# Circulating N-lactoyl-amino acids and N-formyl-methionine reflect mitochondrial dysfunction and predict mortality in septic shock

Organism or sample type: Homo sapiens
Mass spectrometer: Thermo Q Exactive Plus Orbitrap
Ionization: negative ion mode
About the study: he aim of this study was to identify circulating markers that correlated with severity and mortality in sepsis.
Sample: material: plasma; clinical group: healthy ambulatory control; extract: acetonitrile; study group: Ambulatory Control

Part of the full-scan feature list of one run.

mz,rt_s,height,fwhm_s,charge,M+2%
289.106,146,4.8e4,13,-,-
181.054,146,4.4e4,8,-,-
491.240,146,3.8e4,20,-,-
241.075,146,3.7e4,6,-,-
523.315,146,3.3e4,14,-,-
431.218,146,3.2e4,8,-,-
260.064,147,3.0e5,9,1,-
395.143,147,1.3e5,11,-,-
110.036,147,8.3e4,16,-,-
120.057,147,4.2e4,43,-,-
169.123,148,1.4e5,23,-,-
216.028,148,7.1e4,7,-,-
233.045,149,1.0e5,10,-,-
527.319,149,1.0e5,24,-,-
143.916,149,6.8e4,5,-,-
498.263,149,4.8e4,16,-,-
224.057,150,4.2e5,7,-,-
187.024,150,3.3e5,9,-,-
96.970,150,2.2e5,6,-,-
353.073,150,1.7e5,9,-,-
153.019,150,1.6e5,9,-,-
263.044,150,1.1e5,6,-,-
98.967,150,8.5e4,5,-,-
509.299,150,7.3e4,19,-,-
363.118,150,6.6e4,11,-,-
528.294,150,5.2e4,9,-,-
226.049,150,3.6e4,5,-,-
220.887,150,3.4e4,24,-,-
145.051,152,5.0e5,10,-,-
84.009,152,1.8e5,65,-,-
181.051,152,1.8e5,23,-,-
185.046,152,1.2e5,11,-,-
97.030,152,7.9e4,19,-,-
197.093,152,7.4e4,19,-,-
185.013,152,5.5e4,14,-,-
196.062,152,5.4e4,12,-,-
337.120,152,5.0e4,9,-,-
512.269,152,4.6e4,11,-,-
256.059,152,3.8e4,7,-,-
457.071,152,3.8e4,5,-,-
168.067,152,3.6e4,32,-,-
255.631,153,7.0e5,7,2,-
90.019,153,6.2e5,5,-,-
119.050,153,4.7e5,11,-,-
202.054,153,3.6e5,11,-,-
192.067,153,3.4e5,11,-,-
166.039,153,3.0e5,10,-,-
143.071,153,2.0e5,16,-,-
145.087,153,1.4e5,10,-,-
210.063,153,1.3e5,9,-,-
325.129,153,1.2e5,18,-,-
122.036,153,1.1e5,11,-,-
375.145,153,9.1e4,9,-,-
175.097,153,8.0e4,9,-,-
277.156,153,8.0e4,10,-,-
469.227,153,7.4e4,9,-,-
173.987,153,6.5e4,12,-,-
198.992,153,6.2e4,15,-,-
283.118,153,6.0e4,12,-,-
71.050,153,5.6e4,17,-,-
337.039,153,5.2e4,12,-,-
179.035,153,5.1e4,14,-,-
175.985,153,5.1e4,5,-,-
180.067,153,5.1e4,12,-,-
155.035,153,4.9e4,5,-,-
153.056,153,4.6e4,27,-,-
227.129,153,4.5e4,14,-,-
239.129,153,4.2e4,23,-,-
99.926,153,4.1e4,25,-,-
287.089,153,4.1e4,6,-,-
150.018,153,4.1e4,9,-,-
186.114,153,3.8e4,11,-,-
343.140,153,3.8e4,20,-,-
108.022,153,3.4e4,10,-,-
103.015,154,6.4e5,7,-,-
121.066,154,5.2e5,9,1,-
452.279,154,5.1e5,21,1,-
265.108,154,5.1e5,10,1,-
236.093,154,5.0e5,10,1,-
195.066,154,4.2e5,10,-,-
206.082,154,3.2e5,14,-,-
95.980,154,2.8e5,10,-,-
293.176,154,2.5e5,15,1,-
213.086,154,2.3e5,7,-,-
179.038,154,2.2e5,15,-,-
328.162,154,2.0e5,7,2,-
96.978,154,1.8e5,10,-,-
261.044,154,1.8e5,9,-,-
199.098,154,1.7e5,12,-,-
227.067,154,1.6e5,9,-,-
157.051,154,1.6e5,33,-,-
181.087,154,1.5e5,11,-,-
295.112,154,1.5e5,9,-,-
159.066,154,1.5e5,14,-,-
203.129,154,1.4e5,12,-,-
163.040,154,1.3e5,12,-,-
389.091,154,1.2e5,11,-,-
254.623,154,1.1e5,10,-,-
184.000,154,1.1e5,10,-,-
114.934,154,1.0e5,17,-,-
169.087,154,1.0e5,11,-,-
321.207,154,8.9e4,10,-,-
200.986,154,8.2e4,12,-,-
120.017,154,8.0e4,12,-,-
295.014,154,7.8e4,9,-,-
205.034,154,7.2e4,10,-,-
227.016,154,6.9e4,10,-,-
128.010,154,6.1e4,11,-,-
474.263,154,6.1e4,15,-,-
211.065,154,6.0e4,7,-,-
190.051,154,5.9e4,11,-,-
197.994,154,5.7e4,10,-,-
307.016,154,5.6e4,7,-,-
269.027,154,5.6e4,9,-,-
249.024,154,5.2e4,9,-,-
309.207,154,5.1e4,11,-,-
183.030,154,5.1e4,6,-,-
73.012,154,5.1e4,7,-,-
167.108,154,4.8e4,24,-,-
319.192,154,4.8e4,12,-,-
112.040,154,4.7e4,19,-,-
77.970,154,4.5e4,9,-,-
221.030,154,4.4e4,6,-,-
775.680,154,4.3e4,15,-,-
172.098,154,4.3e4,12,-,-
253.217,154,3.9e4,6,-,-
104.007,154,3.7e4,17,-,-
123.045,154,3.5e4,32,-,-
128.072,154,3.4e4,17,-,-
76.970,155,7.4e5,10,-,-
209.046,155,6.7e5,12,1,-
283.264,155,5.2e5,12,1,-
196.994,155,5.2e5,11,-,-
288.620,155,4.4e5,10,2,-
226.054,155,4.2e5,12,1,-
157.087,155,4.0e5,14,-,-
154.947,155,3.7e5,10,-,-
176.984,155,3.4e5,11,-,-
99.007,155,2.8e5,15,-,-
202.109,155,2.4e5,15,-,-
225.077,155,2.2e5,11,-,-
247.059,155,2.2e5,10,-,-
88.004,155,2.0e5,10,-,-
174.955,155,2.0e5,10,-,-
232.980,155,2.0e5,9,-,-
232.925,155,1.5e5,9,-,-
106.059,155,1.2e5,12,-,-
147.030,155,1.2e5,17,-,-
247.045,155,1.2e5,10,-,-
497.276,155,1.2e5,16,1,-
223.098,155,1.1e5,23,-,-
471.242,155,1.1e5,9,-,-
187.038,155,1.1e5,11,-,-
170.082,155,1.1e5,11,-,-
138.020,155,1.0e5,12,-,-
195.114,155,9.9e4,12,-,-
187.098,155,8.7e4,14,-,-
182.032,155,8.2e4,19,-,-
314.928,155,8.0e4,6,-,-
521.276,155,7.7e4,12,-,-
114.056,155,7.5e4,16,-,-
199.007,155,6.7e4,15,-,-
269.041,155,6.6e4,9,-,-
149.082,155,6.1e4,7,-,-
112.999,155,6.0e4,12,-,-
489.097,155,5.9e4,11,-,-
203.093,155,4.8e4,17,-,-
341.124,155,4.8e4,16,-,-
136.991,155,4.7e4,25,-,-
201.077,155,4.7e4,17,-,-
285.207,155,4.6e4,14,-,-
135.012,155,4.6e4,12,-,-
471.296,155,4.5e4,19,-,-
96.985,155,4.4e4,9,-,-
483.297,155,4.4e4,17,-,-
241.120,155,4.3e4,17,-,-
433.281,155,4.1e4,11,-,-
193.087,155,3.9e4,10,-,-
242.104,155,3.8e4,20,-,-
297.171,155,3.6e4,22,-,-
196.025,155,3.5e4,10,-,-
519.260,155,3.4e4,19,-,-
505.338,155,3.3e4,21,-,-
164.035,155,3.3e4,11,-,-
553.248,157,8.1e5,16,1,6
127.999,157,5.9e5,16,-,-
173.957,157,3.0e5,10,1,-
208.062,157,2.8e5,12,-,-
514.284,157,2.5e5,10,1,-
253.108,157,2.4e5,9,-,-
181.009,157,2.2e5,12,-,-
179.071,157,2.0e5,10,-,-
254.961,157,1.3e5,11,-,-
87.037,157,1.3e5,9,-,-
188.939,157,1.3e5,12,-,-
246.981,157,1.2e5,11,-,-
446.291,157,1.1e5,14,1,-
100.988,157,1.1e5,15,-,-
263.150,157,1.1e5,10,-,-
198.966,157,9.7e4,11,-,-
102.020,157,9.1e4,16,-,-
164.978,157,9.1e4,15,-,-
87.004,157,8.3e4,9,-,-
223.020,157,7.8e4,11,-,-
156.955,157,7.2e4,12,-,-
503.323,157,6.7e4,16,-,-
156.001,157,6.1e4,31,-,-
270.943,157,5.8e4,21,-,-
116.035,157,5.7e4,17,-,-
79.957,157,5.5e4,11,-,-
265.144,157,5.3e4,7,-,-
343.104,157,5.0e4,6,-,-
228.932,157,4.9e4,19,-,-
526.284,157,4.7e4,9,-,-
262.955,157,4.4e4,7,-,-
159.010,157,4.2e4,14,-,-
139.040,157,4.2e4,25,-,-
185.082,157,4.0e4,16,-,-
469.280,157,4.0e4,15,-,-
162.960,157,4.0e4,14,-,-
286.917,157,4.0e4,12,-,-
192.958,157,3.5e4,10,-,-
323.114,157,3.4e4,10,-,-
201.020,157,3.3e4,25,-,-
141.056,157,3.2e4,11,-,-
218.031,158,6.8e5,16,-,-
448.307,158,6.4e5,12,1,7
331.176,158,4.8e5,11,1,-
117.929,158,2.2e5,17,-,-
136.052,158,2.1e5,18,-,-
204.971,158,2.0e5,19,-,-
161.056,158,1.6e5,14,-,-
112.004,158,1.6e5,10,-,-
134.973,158,1.5e5,12,-,-
158.950,158,1.4e5,10,-,-
180.034,158,1.4e5,9,-,-
115.945,158,1.3e5,11,-,-
505.033,158,1.2e5,18,-,-
166.984,158,1.1e5,14,-,-
89.043,158,9.9e4,15,-,-
220.945,158,9.9e4,16,-,-
173.082,158,9.1e4,12,-,-
575.230,158,6.7e4,15,-,-
144.067,158,6.4e4,14,-,-
227.093,158,5.7e4,14,-,-
425.231,158,5.7e4,20,-,-
297.207,158,5.6e4,12,-,-
166.051,158,5.0e4,15,-,-
286.974,158,4.8e4,14,-,-
127.015,158,4.8e4,17,-,-
122.968,158,4.5e4,18,-,-
127.076,158,4.5e4,14,-,-
565.248,158,4.3e4,10,-,-
507.030,158,4.2e4,18,-,-
598.373,158,4.2e4,20,-,-
219.050,158,4.1e4,10,-,-
139.007,158,3.5e4,7,-,-
180.952,158,3.5e4,10,-,-
220.046,158,3.3e4,9,-,-
172.062,158,3.2e4,11,-,-
149.028,159,6.8e5,12,1,-
118.041,159,4.9e5,16,-,-
131.035,159,4.3e5,16,-,-
92.023,159,2.7e5,10,-,-
499.292,159,2.2e5,15,1,-
570.341,159,1.9e5,29,-,-
149.045,159,1.5e5,16,-,-
183.061,159,1.1e5,16,-,-
245.093,159,1.1e5,11,-,-
100.986,159,1.1e5,20,-,-
154.062,159,1.0e5,16,-,-
189.113,159,1.0e5,10,-,-
281.010,159,9.3e4,14,-,-
187.061,159,9.2e4,16,-,-
105.019,159,8.6e4,13,-,-
171.066,159,8.5e4,15,-,-
204.913,159,6.7e4,19,-,-
237.062,159,5.3e4,21,-,-
213.078,159,5.2e4,33,-,-
164.002,159,4.9e4,22,-,-
121.033,159,4.7e4,16,-,-
243.082,159,4.7e4,10,-,-
553.326,159,4.2e4,16,-,-
165.092,160,4.2e5,23,-,-
137.036,160,4.2e5,11,-,-
143.035,160,3.3e5,12,-,-
161.082,160,1.2e5,20,-,-
116.063,160,1.1e5,15,-,-
198.065,160,1.1e5,21,-,-
158.046,160,1.0e5,15,-,-
210.044,160,8.8e4,14,-,-
216.034,160,7.5e4,11,-,-
207.087,160,6.7e4,21,-,-
261.088,160,6.3e4,11,-,-
154.051,160,5.6e4,11,-,-
99.045,160,5.6e4,21,-,-
206.968,160,5.5e4,13,-,-
272.060,160,4.7e4,13,-,-
248.056,160,4.3e4,19,-,-
86.568,160,4.2e4,5,-,-
87.453,160,4.2e4,5,-,-
234.048,160,4.1e4,18,-,-
213.017,162,7.6e5,13,1,38
219.037,162,5.1e5,11,-,-
197.032,162,3.4e5,15,-,-
86.982,162,2.1e5,9,-,-
190.994,162,1.8e5,29,-,-
221.035,162,1.8e5,11,1,-
89.990,162,1.2e5,11,-,-
86.999,162,1.1e5,9,-,-
194.004,162,8.4e4,29,-,-
148.983,162,7.7e4,28,-,-
194.906,162,7.2e4,34,-,-
90.023,162,6.9e4,21,-,-
214.955,162,6.1e4,18,-,-
204.978,162,5.0e4,11,-,-
151.993,162,4.8e4,25,-,-
173.004,162,4.6e4,19,-,-
268.067,162,4.4e4,18,-,-
160.007,162,4.2e4,14,-,-
274.976,162,4.1e4,16,-,-
140.047,163,1.8e5,11,-,-
90.022,163,1.7e5,21,-,-
265.056,163,8.9e4,14,-,-
98.967,163,8.6e4,11,-,-
271.077,163,6.0e4,10,-,-
165.078,163,4.4e4,13,-,-
220.887,163,3.5e4,30,-,-
209.068,164,4.7e5,14,1,-
96.970,164,2.5e5,11,-,-
218.989,164,1.5e5,21,-,-
142.051,164,1.1e5,26,-,-
130.011,164,1.1e5,24,-,-
208.935,164,1.0e5,16,-,-
212.981,164,7.4e4,19,-,-
571.345,164,6.2e4,31,-,-
166.027,164,5.7e4,18,-,-
210.932,164,4.3e4,19,-,-
225.009,164,4.2e4,18,-,-
125.036,165,2.9e5,13,-,-
87.012,165,2.6e5,23,-,-
317.099,165,9.3e4,13,-,-
226.996,165,4.9e4,14,-,-
143.916,165,4.9e4,9,-,-
307.005,165,4.5e4,15,-,-
119.068,165,4.4e4,21,-,-
237.973,165,3.5e4,20,-,-
200.017,167,6.7e5,19,-,-
257.078,167,6.2e5,11,1,-
167.066,167,2.5e5,13,-,-
227.087,167,2.3e5,16,-,-
203.042,167,1.5e5,10,-,-
221.999,167,1.4e5,23,-,-
221.067,167,1.4e5,21,-,-
260.064,167,1.0e5,19,-,-
197.022,167,8.8e4,11,-,-
310.015,167,6.0e4,16,-,-
205.039,167,5.6e4,9,-,-
166.095,167,5.5e4,18,-,-
228.028,167,5.1e4,21,-,-
198.010,167,4.6e4,19,-,-
368.208,167,4.2e4,20,-,-
210.088,167,4.0e4,11,-,-
348.104,167,3.5e4,9,-,-
86.970,168,1.4e5,25,-,-
144.967,168,1.1e5,19,-,-
86.982,168,1.0e5,15,-,-
199.038,168,1.0e5,13,-,-
215.990,168,7.9e4,18,-,-
90.010,168,6.1e4,13,-,-
145.025,168,5.7e4,21,-,-
89.991,168,5.6e4,14,-,-
143.108,169,7.0e5,21,1,-
128.035,169,2.8e5,26,1,-
320.073,169,2.1e5,10,1,-
345.094,169,7.2e4,11,-,-
349.242,169,6.2e4,19,-,-
153.042,169,4.3e4,20,-,-
180.926,169,3.5e4,24,-,-
197.007,170,6.6e5,19,-,-
203.027,170,1.7e5,20,-,-
163.061,170,7.5e4,11,-,-
151.997,170,7.2e4,25,-,-
349.202,170,6.5e4,24,-,-
184.098,170,5.6e4,29,-,-
120.057,170,4.0e4,32,-,-
104.026,170,3.8e4,20,-,-
313.025,170,3.7e4,14,-,-
155.007,170,3.6e4,24,-,-
223.082,170,3.4e4,6,-,-
169.012,172,3.8e5,26,-,-
436.136,172,1.8e5,6,-,-
196.048,172,1.4e5,11,-,-
229.002,172,5.6e4,21,-,-
122.025,172,5.4e4,28,-,-
171.986,172,4.3e4,14,-,-
251.077,172,3.9e4,10,-,-
146.966,174,1.1e5,20,-,-
238.007,174,8.3e4,20,-,-
179.048,174,7.3e4,16,-,-
